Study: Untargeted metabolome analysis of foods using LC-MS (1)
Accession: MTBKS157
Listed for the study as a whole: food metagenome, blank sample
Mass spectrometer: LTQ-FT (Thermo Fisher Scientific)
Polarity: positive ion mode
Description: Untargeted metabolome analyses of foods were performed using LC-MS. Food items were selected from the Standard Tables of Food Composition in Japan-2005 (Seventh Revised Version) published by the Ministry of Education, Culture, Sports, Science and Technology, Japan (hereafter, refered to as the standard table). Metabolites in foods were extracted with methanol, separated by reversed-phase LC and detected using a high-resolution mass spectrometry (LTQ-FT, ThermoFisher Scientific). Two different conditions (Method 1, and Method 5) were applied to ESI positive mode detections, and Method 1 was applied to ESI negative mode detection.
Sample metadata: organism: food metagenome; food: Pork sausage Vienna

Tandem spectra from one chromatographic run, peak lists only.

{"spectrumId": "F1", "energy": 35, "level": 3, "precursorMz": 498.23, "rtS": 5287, "peaks": {"427.2530": 100, "470.3618": 57, "480.3577": 24, "399.3942": 24, "385.1265": 13, "305.2691": 9, "279.1071": 8, "454.3306": 8, "322.2723": 8, "343.0970": 8, "376.2661": 7, "350.2365": 6, "456.4418": 6, "251.2369": 5, "381.2246": 5, "409.3170": 5, "371.1986": 5, "383.2269": 5, "368.0966": 5, "298.1108": 4, "293.2491": 4, "357.1497": 4, "225.0907": 4, "239.2539": 4, "321.6674": 4, "333.1155": 3, "379.1949": 3, "249.0677": 3, "260.9784": 3, "275.1278": 3, "148.9771": 3, "318.3868": 3, "309.4885": 3, "270.0707": 3, "359.2812": 2, "201.2649": 2}}

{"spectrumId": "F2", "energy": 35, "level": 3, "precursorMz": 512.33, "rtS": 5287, "peaks": {"484.3600": 100, "427.2006": 93, "399.3632": 43, "305.2137": 39, "494.1860": 26, "390.0851": 25, "409.2545": 15, "279.1602": 13, "385.1710": 12, "359.0112": 12, "277.1605": 11, "317.1713": 7, "357.2871": 7, "497.2267": 7, "291.1682": 6, "371.0217": 6, "470.3292": 5, "201.0352": 5, "312.3412": 4, "218.2690": 4, "280.2613": 4, "440.5591": 4, "411.0054": 4, "255.2222": 4, "349.0226": 4, "397.2322": 3, "367.2172": 3, "310.0516": 3, "252.9171": 3, "355.0779": 3, "352.2759": 2, "383.3060": 2, "249.3775": 2, "218.9633": 2}}

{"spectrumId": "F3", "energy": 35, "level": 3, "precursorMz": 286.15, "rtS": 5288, "peaks": {"201.0477": 100, "135.0109": 6}}

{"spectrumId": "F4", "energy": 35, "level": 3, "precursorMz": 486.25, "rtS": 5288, "peaks": {"458.2943": 100, "401.2258": 68, "373.2678": 30, "359.1365": 17, "468.3041": 13, "201.0218": 9, "364.2485": 8, "383.1405": 8, "344.9839": 7, "331.1960": 6, "444.1187": 6, "357.0547": 5, "374.1421": 5, "333.2097": 5, "260.1990": 5, "286.3153": 5, "402.2874": 4, "251.0493": 3, "459.4401": 3, "338.2064": 3, "295.0765": 3, "253.0111": 3, "312.1287": 2, "336.3394": 2, "215.4666": 2, "270.9770": 2, "227.2086": 2}}

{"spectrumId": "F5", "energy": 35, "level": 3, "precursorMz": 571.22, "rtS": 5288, "peaks": {"286.2477": 100, "486.2336": 55, "201.0051": 18, "458.2913": 13, "312.1826": 10, "401.1419": 8, "260.2514": 4, "227.1921": 3, "284.2137": 3, "373.1298": 2}}

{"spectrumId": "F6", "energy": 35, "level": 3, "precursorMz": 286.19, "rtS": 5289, "peaks": {"201.1313": 100}}

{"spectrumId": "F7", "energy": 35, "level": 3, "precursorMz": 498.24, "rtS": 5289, "peaks": {"427.1618": 100, "470.3427": 72, "399.2356": 40, "376.1724": 29, "480.3213": 25, "383.1534": 11, "454.1814": 11, "322.1596": 10, "305.0741": 10, "409.1132": 10, "280.1404": 8, "279.0435": 8, "367.2365": 7, "428.5922": 7, "348.3427": 6, "239.1537": 6, "317.3110": 6, "462.5287": 5, "332.9981": 5, "369.1740": 4, "306.3244": 4, "284.2851": 4, "359.2950": 3, "373.3921": 3, "290.8393": 3, "350.3153": 3, "381.3745": 3, "355.4367": 3, "401.2002": 3, "385.0961": 2, "246.3572": 2, "293.1016": 2, "307.0093": 2}}

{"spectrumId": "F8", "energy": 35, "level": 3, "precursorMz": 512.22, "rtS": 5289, "peaks": {"427.0757": 100, "484.1531": 55, "399.1949": 42, "305.2304": 34, "409.2476": 15, "494.2015": 15, "390.2500": 13, "385.2750": 10, "428.1534": 9, "277.2993": 9, "226.9272": 9, "281.0707": 9, "338.2252": 8, "369.0684": 8, "371.3032": 8, "278.9786": 7, "381.3676": 6, "286.4411": 6, "466.3968": 5, "343.2604": 5, "397.3544": 4, "362.4417": 4, "317.1632": 4, "450.2839": 4, "364.3389": 3, "293.0805": 3, "470.2693": 3, "383.3716": 3, "266.9173": 3, "197.2169": 3, "379.4552": 3, "192.1739": 3, "291.1023": 3, "335.3372": 3, "390.9097": 3, "395.1838": 2}}

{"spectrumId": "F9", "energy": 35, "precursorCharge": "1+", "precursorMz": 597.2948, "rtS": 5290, "peaks": {"312.1981": 100, "286.1918": 70, "227.0772": 26, "512.3297": 16, "201.0369": 12, "484.3356": 4, "427.2256": 3, "470.2465": 3, "199.1546": 3}}

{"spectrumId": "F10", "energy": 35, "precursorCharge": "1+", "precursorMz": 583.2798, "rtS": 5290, "peaks": {"498.2292": 100, "512.2578": 51, "298.2482": 28, "286.1679": 12, "470.2860": 11, "427.2007": 11, "312.1459": 9, "272.1188": 8, "227.0680": 5, "376.2839": 4, "461.3951": 4, "454.3648": 3, "565.4216": 2, "484.1837": 2, "399.3071": 2, "348.3201": 2, "201.1282": 2, "435.3630": 2}}

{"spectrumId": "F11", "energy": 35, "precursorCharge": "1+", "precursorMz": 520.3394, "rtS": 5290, "peaks": {"502.4543": 100, "183.9637": 17}}

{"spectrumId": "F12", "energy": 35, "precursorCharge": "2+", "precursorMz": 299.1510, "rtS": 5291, "peaks": {"286.1698": 100, "312.1906": 79, "227.1625": 19, "287.2109": 10, "313.2592": 7, "201.0920": 3, "111.9913": 2}}

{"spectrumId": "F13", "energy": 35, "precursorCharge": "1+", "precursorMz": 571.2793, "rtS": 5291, "peaks": {"286.1806": 100, "486.2476": 57, "487.2426": 30, "287.1831": 19, "458.2729": 11, "201.0799": 10, "312.2028": 6, "401.1177": 5, "260.1940": 4, "227.1446": 3, "459.3197": 2}}

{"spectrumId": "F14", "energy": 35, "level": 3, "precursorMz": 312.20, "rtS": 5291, "peaks": {"227.0053": 100, "112.0193": 7}}

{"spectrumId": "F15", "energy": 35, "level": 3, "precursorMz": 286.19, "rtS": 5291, "peaks": {"201.0320": 100}}

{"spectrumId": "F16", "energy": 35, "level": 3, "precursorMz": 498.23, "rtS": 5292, "peaks": {"427.2862": 100, "470.2371": 59, "480.2842": 29, "399.3185": 20, "385.2086": 15, "376.3065": 14, "381.4114": 14, "279.0454": 13, "411.2659": 10, "383.0628": 8, "305.1729": 8, "293.2626": 7, "409.2576": 7, "454.2969": 7, "313.0507": 7, "322.2360": 6, "371.2441": 5, "277.2210": 5, "270.2458": 5, "456.2470": 5, "350.5613": 4, "259.0402": 4, "175.0241": 4, "363.5339": 4, "359.1587": 3, "357.0007": 3, "341.3366": 3, "429.1188": 3, "333.2167": 3, "177.9272": 3, "251.2203": 3, "223.2511": 3, "338.4700": 3, "291.0041": 3, "344.9037": 2, "362.3123": 2}}

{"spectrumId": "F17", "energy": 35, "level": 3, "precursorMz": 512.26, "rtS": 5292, "peaks": {"484.3829": 100, "427.2346": 100, "399.3097": 69, "409.4581": 40, "305.2308": 35, "494.3886": 34, "390.3350": 34, "468.1786": 29, "181.1369": 22, "397.0383": 15, "263.1696": 13, "385.3165": 13, "199.0804": 12, "355.2525": 12, "383.3539": 10, "317.1422": 10, "231.0679": 10, "213.0383": 8, "336.2937": 7, "381.1268": 7, "227.7542": 7, "369.2526": 7, "279.0582": 7, "277.3323": 6, "429.3484": 6, "260.2875": 5, "454.4368": 5, "319.3253": 5, "227.0936": 4, "338.2690": 4, "291.2234": 4, "267.0277": 4, "239.3845": 4, "333.1436": 4, "285.0615": 3, "372.2919": 3}}

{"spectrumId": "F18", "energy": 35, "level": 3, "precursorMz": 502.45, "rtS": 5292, "peaks": {"443.2775": 100, "289.4475": 2}}

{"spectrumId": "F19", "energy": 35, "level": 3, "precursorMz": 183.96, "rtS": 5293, "peaks": {"85.9515": 100, "124.8985": 86, "60.1872": 9}}

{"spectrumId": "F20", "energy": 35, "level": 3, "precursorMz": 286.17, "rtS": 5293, "peaks": {"201.0204": 100, "134.9151": 3}}

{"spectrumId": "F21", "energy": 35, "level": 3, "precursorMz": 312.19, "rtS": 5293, "peaks": {"227.1035": 100, "111.9938": 5, "164.1591": 2}}

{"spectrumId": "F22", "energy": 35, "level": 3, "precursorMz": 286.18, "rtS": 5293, "peaks": {"201.0184": 100, "135.0667": 3}}

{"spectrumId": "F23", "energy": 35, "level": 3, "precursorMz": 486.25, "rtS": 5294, "peaks": {"458.2986": 100, "401.1643": 73, "373.2647": 58, "359.0104": 18, "345.2209": 15, "286.2373": 10, "364.0541": 8, "468.4164": 8, "459.3705": 8, "343.2296": 7, "201.2695": 6, "175.0221": 6, "402.0237": 6, "383.2799": 5, "444.1971": 5, "213.1090": 5, "355.1477": 5, "442.4681": 4, "338.4496": 4, "252.7214": 4, "251.1343": 4, "298.2319": 4, "199.7392": 3, "342.0464": 3, "371.2731": 3, "227.0242": 3, "336.2020": 3, "312.1180": 3, "172.9745": 3, "375.1867": 3, "403.2538": 3, "333.2021": 3, "331.2371": 2}}

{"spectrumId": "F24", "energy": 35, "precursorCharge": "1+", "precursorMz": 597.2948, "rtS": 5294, "peaks": {"312.2418": 100, "286.2594": 76, "227.0243": 31, "512.2183": 16, "201.0020": 12, "470.2416": 5, "427.1864": 4, "199.1363": 3, "197.0837": 2, "399.1784": 2}}

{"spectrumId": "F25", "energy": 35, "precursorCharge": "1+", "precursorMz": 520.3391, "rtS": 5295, "peaks": {"502.4130": 100, "184.0285": 21}}

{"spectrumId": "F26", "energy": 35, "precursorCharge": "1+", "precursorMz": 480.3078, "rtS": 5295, "peaks": {"463.3405": 100, "340.3430": 38, "462.5646": 16, "339.3936": 14, "420.2625": 6, "419.2915": 3}}

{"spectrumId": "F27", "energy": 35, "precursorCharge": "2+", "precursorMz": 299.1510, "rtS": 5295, "peaks": {"286.1895": 100, "312.2162": 63, "226.9939": 20, "287.1674": 13, "313.2871": 10, "201.0932": 3, "228.2076": 3}}

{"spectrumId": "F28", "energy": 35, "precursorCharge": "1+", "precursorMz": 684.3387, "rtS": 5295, "peaks": {"571.2391": 100, "286.2416": 4}}

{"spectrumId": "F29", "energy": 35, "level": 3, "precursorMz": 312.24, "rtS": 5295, "peaks": {"227.0501": 100, "111.9156": 5, "199.1397": 3}}

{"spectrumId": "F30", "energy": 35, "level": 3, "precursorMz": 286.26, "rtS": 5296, "peaks": {"200.9827": 100}}
